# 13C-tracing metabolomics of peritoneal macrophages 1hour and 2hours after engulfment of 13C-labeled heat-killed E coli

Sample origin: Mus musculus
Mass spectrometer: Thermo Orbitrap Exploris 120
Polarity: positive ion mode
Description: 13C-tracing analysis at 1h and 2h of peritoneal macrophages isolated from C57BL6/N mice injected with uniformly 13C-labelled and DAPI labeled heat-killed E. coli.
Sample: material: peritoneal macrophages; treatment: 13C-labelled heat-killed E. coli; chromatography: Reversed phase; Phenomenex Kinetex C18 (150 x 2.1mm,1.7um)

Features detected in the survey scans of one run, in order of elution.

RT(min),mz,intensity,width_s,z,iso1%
1.60,77.999,7.1e5,8,-,-
1.60,176.972,3.7e5,1,-,-
1.60,101.012,5.8e4,5,-,-
1.60,97.515,1.1e6,2,-,-
1.61,115.964,1.4e5,8,-,-
1.61,161.970,6.4e4,56,-,-
1.61,112.520,4.4e4,2,-,-
1.61,128.951,1.5e5,55,-,-
1.61,156.991,9.5e4,2,-,-
1.61,91.028,9.3e4,10,-,-
1.61,204.967,9.1e4,27,-,-
1.61,149.940,6.6e4,53,-,-
1.61,259.894,4.9e4,14,-,-
1.62,77.999,7.8e5,2,-,-
1.62,185.983,5.3e4,19,-,-
1.62,202.078,8.5e5,2,-,-
1.62,100.510,7.4e5,2,-,-
1.62,131.974,7.4e5,44,-,-
1.62,176.972,3.8e5,5,-,-
1.62,141.114,3.2e5,6,-,-
1.63,186.956,6.6e5,3,-,-
1.63,118.528,5.9e5,2,-,-
1.63,112.018,5.6e5,2,-,-
1.63,199.988,2.4e5,40,-,-
1.63,160.972,5.0e4,15,-,-
1.63,87.004,9.5e5,6,-,-
1.63,276.897,1.2e5,18,-,-
1.63,177.980,8.5e4,11,-,-
1.63,184.961,5.1e4,12,-,-
1.63,227.983,4.7e4,13,-,-
1.64,184.986,3.7e5,7,-,-
1.64,90.508,2.9e5,2,-,-
1.64,155.974,9.1e4,51,-,-
1.64,144.982,8.4e4,22,-,-
1.64,119.029,5.4e4,4,-,-
1.64,304.892,1.3e5,18,-,-
1.64,69.045,8.2e4,9,-,-
1.65,194.118,2.6e5,2,-,-
1.65,102.128,2.3e5,4,-,-
1.65,200.000,8.1e4,25,-,-
1.65,112.520,5.9e4,3,-,-
1.65,86.006,5.0e4,12,-,-
1.65,119.029,5.4e4,2,-,-
1.66,210.113,7.2e4,2,-,-
1.66,341.923,1.9e5,1,-,-
1.66,455.562,8.9e4,1,-,-
1.66,360.685,8.8e4,1,-,-
1.66,224.631,6.5e4,1,-,-
1.66,173.078,5.2e4,3,-,-
1.67,203.139,1.8e5,2,-,-
1.67,233.150,9.6e4,2,-,-
1.67,237.123,6.0e4,2,-,-
1.67,189.123,5.0e4,2,-,-
1.67,197.001,4.4e4,11,-,-
1.68,119.029,7.7e4,2,-,-
1.68,329.698,1.3e5,1,-,-
1.68,415.898,7.0e4,1,-,-
1.68,247.129,4.8e4,2,-,-
1.69,712.363,1.3e5,1,-,-
1.69,438.721,1.1e5,1,-,-
1.69,243.183,1.1e5,1,-,-
1.69,235.671,1.1e5,1,-,-
1.69,181.996,8.4e4,8,-,-
1.69,261.145,7.2e4,2,-,-
1.69,122.097,5.8e4,6,-,-
1.69,837.076,6.1e5,1,3,79
1.69,717.781,6.1e5,1,-,-
1.69,90.507,4.6e5,2,-,-
1.69,717.924,3.7e5,1,-,-
1.69,770.734,2.2e5,1,-,-
1.69,717.351,2.0e5,1,-,-
1.69,846.063,1.8e5,1,-,-
1.69,480.244,1.7e5,1,3,52
1.69,92.048,1.6e5,1,-,-
1.69,78.930,1.3e5,1,-,-
1.69,256.850,1.1e5,1,-,-
1.69,770.567,9.8e4,1,2,117
1.69,98.016,9.8e4,8,-,-
1.69,280.176,7.3e4,1,-,-
1.69,707.933,6.9e4,1,-,-
1.69,98.015,5.5e4,6,-,-
1.70,710.508,1.3e6,1,-,-
1.70,828.758,1.2e6,1,-,-
1.70,621.820,5.7e5,1,-,-
1.70,621.068,5.3e5,1,1,15
1.70,717.638,4.7e5,1,-,-
1.70,836.909,4.1e5,1,3,116
1.70,717.495,3.7e5,1,-,-
1.70,78.882,3.0e5,1,-,-
1.70,78.898,2.9e5,1,-,-
1.70,92.011,2.6e5,1,-,-
1.70,92.029,2.3e5,1,-,-
1.70,78.866,2.3e5,1,-,-
1.70,289.161,2.2e5,1,-,-
1.70,78.914,2.1e5,1,-,-
1.70,718.067,1.9e5,1,-,-
1.70,381.224,1.9e5,1,-,-
1.70,91.992,1.7e5,1,-,-
1.70,836.741,1.6e5,1,1,68
1.70,215.655,1.6e5,1,-,-
1.70,661.060,1.3e5,1,-,-
1.70,823.429,1.2e5,1,-,-
1.70,660.773,1.1e5,1,-,-
1.70,69.050,9.1e4,1,-,-
1.70,195.123,7.0e4,2,-,-
1.70,244.166,6.6e4,1,-,-
1.70,792.413,6.5e4,1,-,-
1.70,217.105,5.7e4,1,-,-
1.70,706.084,1.4e5,1,-,-
1.70,706.226,1.4e5,1,-,-
1.70,376.203,7.9e4,2,-,-
1.70,397.216,6.3e4,1,-,-
1.70,290.151,5.6e4,1,-,-
1.70,192.138,4.7e4,2,-,-
1.70,224.499,2.6e5,1,-,-
1.70,325.206,2.1e5,1,-,-
1.70,253.118,1.1e5,1,-,-
1.70,705.794,7.5e4,1,-,-
1.71,231.170,6.6e5,2,1,16
1.71,239.149,5.2e5,1,1,18
1.71,323.874,1.5e5,1,-,-
1.71,261.131,1.1e5,1,-,-
1.71,256.175,1.0e5,1,-,-
1.71,452.730,8.0e4,1,-,-
1.71,229.155,5.8e4,1,-,-
1.71,310.176,1.9e5,1,-,-
1.71,465.949,1.6e5,1,-,-
1.71,565.603,1.2e5,1,3,139
1.71,292.192,8.7e4,1,-,-
1.71,455.724,7.3e4,1,-,-
1.71,184.123,4.8e4,1,-,-
1.72,205.097,9.1e5,1,1,10
1.72,188.071,7.4e5,1,-,-
1.72,294.861,2.8e5,2,3,56
1.72,237.123,1.7e5,1,-,-
1.72,441.788,1.0e5,1,-,-
1.72,734.703,7.6e4,1,3,108
1.72,460.495,7.0e4,1,-,-
1.72,111.023,5.7e4,4,-,-
1.72,556.940,5.6e4,1,-,-
1.72,77.001,5.4e4,5,-,-
1.72,455.942,5.3e4,1,-,-
1.72,300.202,4.1e5,1,-,-
1.72,283.175,2.5e5,1,-,-
1.72,305.157,6.0e4,1,-,-
1.72,101.012,5.5e4,2,-,-
1.73,366.208,1.9e5,1,-,-
1.73,314.181,9.8e4,1,-,-
1.73,845.438,9.3e4,1,-,-
1.73,265.155,2.9e5,1,-,-
1.73,229.137,4.8e4,2,-,-
1.74,344.228,5.2e5,1,-,-
1.74,89.011,7.2e4,5,-,-
1.74,295.165,5.8e4,2,-,-
1.74,511.288,8.4e4,2,-,-
1.74,263.143,5.1e4,2,-,-
1.75,245.186,6.8e5,2,1,13
1.75,388.254,4.8e5,1,1,21
1.75,296.197,2.1e5,1,-,-
1.75,432.280,4.0e5,1,-,-
1.75,201.008,2.3e5,52,-,-
1.75,184.485,1.3e5,2,-,-
1.76,130.159,1.1e6,2,-,-
1.76,476.307,2.9e5,1,-,-
1.76,157.974,9.5e4,4,-,-
1.76,661.351,3.0e5,1,-,-
1.76,279.170,2.6e5,2,-,-
1.77,702.357,4.7e5,2,3,177
1.77,714.424,2.2e5,2,-,-
1.77,833.272,2.5e5,2,-,-
1.77,681.906,2.3e5,2,-,-
1.78,171.138,9.9e5,2,-,-
1.78,189.149,6.3e5,2,-,-
1.78,176.143,4.8e5,3,-,-
1.78,241.204,3.1e5,1,-,-
1.78,154.967,1.9e5,13,-,-
1.78,211.130,4.0e5,2,-,-
1.78,109.522,3.0e5,21,-,-
1.78,215.125,2.8e5,1,-,-
1.78,822.910,1.9e5,3,-,-
1.78,547.781,1.9e5,2,-,-
1.78,107.518,1.8e5,7,-,-
1.78,98.014,1.2e5,12,-,-
1.79,84.081,1.3e6,8,-,-
1.79,99.013,1.1e6,12,1,15
1.79,112.528,2.6e5,11,-,-
1.79,107.020,2.4e5,7,-,-
1.79,98.016,2.4e5,6,-,-
1.79,171.099,2.2e5,2,-,-
1.79,118.086,2.0e5,78,-,-
1.79,102.034,1.2e6,11,-,-
1.79,781.814,3.1e5,2,-,-
1.79,239.176,2.9e5,2,-,-
1.79,782.857,2.4e5,2,-,-
1.79,167.013,2.1e5,6,-,-
1.79,100.076,2.1e5,14,-,-
1.79,102.092,1.8e5,4,-,-
1.79,142.959,1.7e5,10,-,-
1.79,283.263,1.2e5,18,-,-
1.80,139.963,4.2e5,10,-,-
1.80,112.519,2.2e5,3,-,-
1.80,171.149,2.1e5,40,-,-
1.80,89.009,1.3e5,6,-,-
1.80,90.507,6.6e5,7,-,-
1.80,156.991,5.6e5,4,-,-
1.80,99.011,5.2e5,11,-,-
1.80,111.039,2.8e5,5,-,-
1.80,209.082,1.9e5,4,-,-
1.81,94.045,3.6e5,8,-,-
1.81,116.524,2.7e5,8,-,-
1.81,169.122,1.9e5,3,-,-
1.81,155.974,1.7e5,8,-,-
1.81,101.509,1.4e5,6,-,-
1.81,170.096,1.3e5,48,-,-
1.81,178.991,2.7e5,11,-,-
1.81,100.011,2.3e5,69,-,-
1.81,117.530,1.5e5,5,-,-
1.81,345.227,1.4e5,2,-,-
1.82,126.972,3.1e5,11,-,-
1.82,363.238,2.8e5,3,-,-
1.82,229.595,1.8e5,2,-,-
1.82,343.212,1.7e5,8,-,-
1.82,200.000,1.7e5,11,-,-
1.82,105.520,1.5e5,4,-,-
1.82,129.979,1.5e5,6,-,-
1.82,68.993,1.2e6,8,-,-
1.82,200.996,5.2e5,10,-,-
1.82,396.903,3.3e5,9,-,-
1.82,154.993,2.7e5,3,-,-
1.82,140.951,1.7e5,6,-,-
1.82,155.987,1.6e5,8,-,-
1.82,172.133,1.5e5,1,-,-
1.82,122.547,1.5e5,6,-,-
1.82,486.961,1.5e5,6,-,-
1.82,257.168,1.4e5,2,-,-
1.82,131.035,1.3e5,2,-,-
1.82,197.001,1.2e5,6,-,-
1.82,204.175,1.0e5,3,-,-
1.82,194.115,9.0e4,2,-,-
1.83,90.507,8.2e5,1,-,-
1.83,111.969,8.1e5,10,-,-
1.83,183.986,3.8e5,10,-,-
1.83,128.951,1.7e5,11,-,-
1.83,185.154,1.4e5,2,-,-
1.83,373.887,7.9e4,3,-,-
1.83,184.986,1.0e6,5,-,-
1.83,155.991,3.5e5,11,-,-
1.83,181.996,1.9e5,5,-,-
1.83,202.159,1.6e5,4,-,-
1.83,404.236,1.5e5,8,-,-
1.83,386.874,1.5e5,4,-,-
1.83,353.117,1.3e5,2,-,-
1.83,303.904,8.7e4,2,-,-
1.83,132.975,6.7e4,4,-,-
1.84,152.995,8.4e5,7,-,-
1.84,155.994,6.7e5,11,-,-
1.84,305.899,4.3e5,8,-,-
1.84,174.953,4.3e5,12,-,-
1.84,167.999,3.0e5,10,-,-
1.84,119.029,2.3e5,6,-,-
1.84,273.167,2.2e5,2,-,-
1.84,170.961,1.1e5,8,-,-
1.84,171.993,1.1e5,4,-,-
1.84,300.921,7.5e4,5,-,-
1.84,110.519,1.1e6,8,-,-
1.84,196.017,3.1e5,10,-,-
1.84,251.185,2.2e5,2,-,-
1.84,165.983,2.1e5,13,-,-
1.84,157.974,1.4e5,8,-,-
1.84,96.961,9.9e4,5,-,-
1.84,91.006,9.8e4,4,-,-
1.84,120.037,7.7e4,3,-,-
1.84,78.500,7.7e4,2,-,-
1.84,113.519,6.9e4,3,-,-
1.84,169.086,6.0e4,3,-,-
1.84,115.075,7.7e5,2,-,-
1.84,89.011,1.5e5,4,-,-
1.84,99.515,1.2e5,4,-,-
1.84,105.016,1.0e5,3,-,-
1.84,109.516,6.2e4,4,-,-
1.84,182.496,5.4e4,3,-,-
1.85,90.005,3.3e5,12,-,-
1.85,223.181,2.2e5,5,-,-
1.85,326.920,1.8e5,6,-,-
1.85,284.058,1.5e5,2,-,-
1.85,137.987,1.0e5,6,-,-
1.85,137.133,1.0e5,2,-,-
1.85,288.893,1.0e5,4,-,-
1.85,67.996,9.4e4,2,-,-
1.85,151.035,9.3e4,3,-,-
1.85,246.863,8.8e4,7,-,-
1.85,174.957,8.7e4,12,-,-
1.85,304.892,7.7e4,3,-,-
1.85,464.723,7.4e4,5,-,-
1.85,161.970,6.7e4,9,-,-
1.85,223.169,6.0e4,2,-,-
1.85,394.907,5.7e4,5,-,-
1.85,215.980,5.3e4,2,-,-
1.85,171.102,4.8e4,2,-,-
1.85,180.990,9.5e5,11,-,-
1.85,131.534,8.7e5,4,-,-
1.85,156.991,7.2e5,7,-,-
1.85,90.007,6.7e5,9,-,-
1.85,115.964,5.5e5,7,-,-
1.85,119.536,4.9e5,12,-,-
1.85,117.960,2.7e5,11,-,-
1.85,172.006,2.5e5,9,-,-
1.85,184.485,1.8e5,7,-,-
1.85,320.883,1.7e5,7,-,-
1.85,217.180,1.6e5,4,-,-
1.85,295.871,1.1e5,6,-,-
1.85,157.988,9.1e4,7,-,-
1.85,271.917,8.5e4,5,-,-
1.85,318.792,8.2e4,5,-,-
1.85,149.988,8.2e4,5,-,-
1.85,201.991,8.0e4,3,-,-
1.85,209.201,6.4e4,4,-,-
1.85,495.721,5.2e4,3,-,-
1.86,328.915,1.1e6,8,1,9
1.86,359.819,2.5e5,9,-,-
1.86,277.860,1.6e5,8,-,-
1.86,401.254,1.6e5,2,-,-
1.86,183.982,1.1e5,7,-,-
1.86,119.528,1.0e5,7,-,-
1.86,441.246,9.9e4,3,-,-
1.86,166.991,8.5e4,6,-,-
1.86,128.107,8.3e4,4,-,-
1.86,339.141,7.3e4,2,-,-
1.86,505.749,6.3e4,5,-,-
1.86,142.991,5.2e4,9,-,-
1.86,473.812,5.0e4,4,-,-
1.86,195.993,6.2e5,12,-,-
1.86,112.967,8.6e4,4,-,-
1.86,423.295,7.1e4,1,-,-
1.87,91.505,4.0e5,11,-,-
1.87,169.977,3.2e5,11,-,-
1.87,285.894,2.1e5,9,-,-
1.87,131.035,1.8e5,2,-,-
1.87,133.975,1.2e5,5,-,-
1.87,239.162,1.1e5,3,-,-
1.87,399.147,9.1e4,2,-,-
1.87,354.932,8.9e4,15,-,-
1.87,239.111,8.5e4,2,-,-
1.87,181.988,7.6e4,2,-,-
1.87,108.518,7.5e4,7,-,-
1.87,202.126,7.4e4,5,-,-
1.87,160.984,5.4e4,7,-,-
1.87,281.651,5.2e4,2,-,-
1.87,151.131,4.7e4,2,-,-
1.87,111.519,4.5e5,13,-,-
1.87,199.169,4.3e5,3,1,15
1.87,129.536,1.3e5,6,-,-
1.87,353.232,1.1e5,1,-,-
1.87,167.107,7.9e4,8,-,-
1.87,153.998,5.6e4,5,-,-
1.88,318.887,4.7e5,10,-,-
1.88,188.201,8.3e4,2,-,-
1.88,119.514,7.3e4,6,-,-
1.88,96.515,7.1e4,3,-,-
1.88,336.803,6.6e4,5,-,-
1.88,156.566,6.4e4,3,-,-
1.88,98.984,5.4e4,2,-,-
1.88,274.165,4.7e4,1,-,-
1.88,139.988,6.0e5,12,-,-
1.88,246.243,4.9e5,2,-,-
1.88,309.227,1.5e5,2,-,-
1.88,90.507,8.8e5,6,-,-
1.88,127.112,7.7e5,1,1,9
1.88,132.531,4.3e5,6,-,-
1.88,112.520,3.8e5,10,-,-
1.88,158.986,3.0e5,12,-,-
1.88,138.995,2.7e5,11,-,-
1.88,385.998,1.6e5,1,-,-
1.88,303.058,1.3e5,11,-,-
1.88,133.530,8.6e4,3,-,-
1.88,73.532,8.6e4,6,-,-
1.88,297.055,7.8e4,1,-,-
1.88,173.960,6.6e4,7,-,-
1.88,202.216,6.6e4,2,-,-
1.88,131.022,6.3e4,7,-,-
1.88,526.378,5.9e4,11,-,-
1.88,332.911,5.2e4,4,-,-
1.89,111.522,1.1e6,7,-,-
1.89,185.115,6.6e5,2,1,10
1.89,163.133,5.8e5,2,1,7
1.89,145.122,2.8e5,2,-,-
1.89,154.993,2.4e5,1,-,-
1.89,224.012,2.0e5,8,-,-
1.89,119.029,1.9e5,5,-,-
1.89,331.209,1.2e5,1,-,-
1.89,207.186,1.1e5,6,-,-
1.89,150.056,8.6e4,2,-,-
1.89,188.979,8.3e4,8,-,-
1.89,108.023,8.3e4,8,-,-
1.89,107.071,8.0e4,2,-,-
1.89,263.058,7.5e4,1,-,-
1.89,94.546,6.9e4,2,-,-
1.89,245.047,6.1e4,1,-,-
1.89,143.981,6.0e4,4,-,-
1.89,227.164,5.5e4,4,-,-
